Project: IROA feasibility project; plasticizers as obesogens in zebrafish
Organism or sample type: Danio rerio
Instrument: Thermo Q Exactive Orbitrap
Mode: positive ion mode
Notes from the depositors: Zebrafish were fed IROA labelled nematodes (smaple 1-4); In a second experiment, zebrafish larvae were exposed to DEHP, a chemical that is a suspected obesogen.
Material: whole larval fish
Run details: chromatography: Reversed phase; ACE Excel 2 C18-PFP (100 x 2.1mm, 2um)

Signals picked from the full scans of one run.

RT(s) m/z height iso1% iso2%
688 89.507 1.2e5 - -
688 171.038 9.3e4 - -
688 349.112 7.9e4 14 -
688 647.241 6.9e4 33 -
688 154.539 6.5e4 - -
688 185.627 6.3e4 - -
688 170.060 5.4e4 - -
688 389.102 4.7e4 - -
688 175.576 4.5e4 - -
688 83.040 4.0e4 - -
688 273.252 4.3e4 - -
689 83.536 4.4e4 - -
689 424.327 1.6e5 24 -
689 369.188 4.0e4 - -
689 91.524 6.5e4 - -
689 102.062 6.1e4 - -
689 90.506 5.3e4 - -
689 407.299 4.8e4 - -
690 89.507 1.0e5 - -
690 90.503 4.2e4 - -
690 429.282 6.2e4 - -
691 82.537 2.5e5 - -
691 245.174 1.3e5 16 -
691 227.164 5.9e4 - -
691 83.517 5.4e4 - -
691 251.127 5.3e4 - -
691 255.156 4.3e4 - -
691 183.091 4.2e4 - -
691 109.042 3.9e4 - -
692 90.548 4.3e4 - -
692 175.112 5.4e4 - -
692 213.148 4.1e4 - -
693 151.075 1.6e5 11 -
693 89.507 1.1e5 - -
693 195.137 6.1e4 - -
693 172.169 1.3e5 14 -
693 230.247 4.1e4 - -
693 103.037 4.9e4 - -
693 186.019 4.8e4 - -
693 148.977 4.2e4 - -
693 152.947 4.2e4 - -
694 343.295 9.8e4 27 -
694 169.159 8.0e4 - -
695 376.200 2.8e5 22 4
695 392.226 4.3e4 29 -
695 89.507 1.2e5 - -
695 229.143 8.4e4 - -
696 79.018 2.2e5 - -
696 106.029 4.0e4 - -
696 99.014 3.9e4 - -
696 90.548 4.8e4 - -
696 293.109 4.5e4 18 -
696 99.513 1.3e5 - -
696 102.006 7.5e4 - -
696 73.532 5.5e4 - -
697 272.221 5.5e4 - -
697 79.018 2.4e5 - -
698 137.132 1.4e5 12 -
699 73.065 8.8e4 - -
699 289.236 1.4e5 17 -
699 145.122 1.2e5 - -
699 169.122 5.5e4 - -
699 90.507 5.6e4 - -
700 79.018 2.3e5 - -
700 255.158 1.2e5 16 -
700 272.185 4.8e4 - -
700 205.614 2.5e5 26 -
700 353.228 3.2e5 20 4
700 313.236 2.9e5 22 -
700 90.503 4.2e4 - -
700 90.506 4.1e4 - -
701 185.114 6.6e4 - -
701 348.201 2.1e5 19 -
701 353.156 1.2e5 18 -
701 113.059 7.3e4 - -
701 225.147 1.6e5 15 -
702 89.507 9.9e4 - -
702 90.507 5.8e4 - -
702 102.061 7.5e4 - -
702 244.226 4.1e4 - -
704 89.507 1.1e5 - -
704 109.101 5.0e4 - -
705 155.106 1.4e5 11 -
705 247.130 5.3e4 18 -
706 90.507 5.0e4 - -
706 193.974 4.8e4 - -
707 295.190 7.5e4 20 -
707 213.148 1.1e5 11 -
708 82.022 1.2e5 - -
708 502.290 4.6e4 - -
708 83.517 4.5e4 - -
709 304.175 2.4e5 - -
709 113.059 1.9e5 5 -
709 837.256 5.4e4 44 -
709 73.532 4.7e4 - -
709 287.148 4.3e4 - -
709 299.185 5.3e4 - -
711 79.018 2.0e5 - -
711 172.169 6.8e4 - -
711 89.507 9.6e4 - -
712 90.548 4.1e4 - -
712 317.150 1.6e5 20 -
712 209.154 1.1e5 12 -
712 261.087 6.5e4 16 -
713 111.522 5.8e4 - -
714 102.062 5.6e4 - -
714 176.554 3.9e4 - -
714 188.061 7.9e4 18 -
714 265.105 4.0e4 - -
715 79.018 2.3e5 - -
715 186.185 6.4e4 - -
716 482.370 2.0e5 30 6
716 171.138 1.2e5 - -
716 465.340 5.8e4 31 -
716 102.007 6.6e4 - -
716 487.322 4.6e4 26 -
717 177.127 5.2e4 - -
717 83.517 4.5e4 - -
717 134.045 3.9e4 - -
718 157.122 1.2e5 12 -
718 139.111 8.9e4 9 -
719 169.159 7.0e4 16 -
719 307.150 4.1e4 - -
720 229.179 4.7e4 - -
720 99.014 3.8e4 - -
720 79.018 2.0e5 - -
721 293.174 5.4e4 20 -
721 235.130 4.2e4 - -
721 259.189 6.6e4 15 -
721 255.158 6.5e4 16 -
722 89.507 1.0e5 - -
722 194.118 5.4e4 - -
723 367.332 8.3e4 23 -
723 389.313 4.1e4 25 -
723 82.022 1.0e5 - -
724 172.169 1.5e5 10 -
724 79.018 2.0e5 - -
725 185.153 6.0e4 - -
726 209.190 8.7e4 - -
726 89.507 8.4e4 - -
726 102.007 6.0e4 - -
726 183.138 4.8e4 - -
726 73.532 4.5e4 - -
727 181.086 7.1e4 - -
727 219.138 6.7e4 16 -
727 219.606 1.2e5 28 -
727 179.106 3.9e4 - -
727 262.143 3.1e5 15 -
727 203.107 2.0e5 15 -
727 199.093 9.5e4 20 -
727 161.096 7.1e4 - -
728 328.211 7.3e4 19 -
728 102.062 5.6e4 - -
729 79.018 1.8e5 - -
730 89.507 8.9e4 - -
730 333.166 1.7e5 18 -
730 216.096 8.3e4 28 -
731 293.174 4.7e4 - -
732 79.018 1.9e5 - -
732 209.154 2.6e5 15 -
732 153.127 5.6e4 - -
732 317.279 5.3e4 - -
733 73.532 4.0e4 - -
733 309.169 1.1e5 19 -
733 135.080 1.1e5 - -
734 79.018 2.0e5 - -
734 89.507 9.0e4 - -
734 227.200 8.3e4 14 -
735 285.205 6.3e4 - -
735 263.221 4.4e4 - -
735 79.018 2.0e5 - -
736 79.018 1.9e5 - -
736 373.294 3.9e4 24 -
736 90.507 5.2e4 - -
737 241.178 3.9e4 - -
738 295.190 7.5e4 19 -
738 131.533 6.4e4 - -
738 540.411 1.8e5 - -
738 318.300 1.1e5 21 -
739 541.413 5.6e4 - -
739 523.385 5.2e4 32 -
740 89.507 8.2e4 - -
741 413.289 1.3e5 28 -
741 373.294 8.0e4 21 -
741 345.227 4.5e4 - -
741 355.283 4.1e4 23 -
741 171.138 2.0e5 13 -
741 391.306 6.8e4 22 -
741 102.005 4.8e4 - -
741 255.195 1.0e5 15 -
741 89.507 8.4e4 - -
742 183.174 5.4e4 17 -
742 73.532 4.2e4 - -
742 277.177 8.2e4 17 -
742 102.007 5.2e4 - -
742 111.117 1.2e5 10 -
742 348.989 7.2e4 - -
742 239.162 4.8e4 - -
742 153.091 3.9e4 - -
743 327.006 2.8e5 11 97
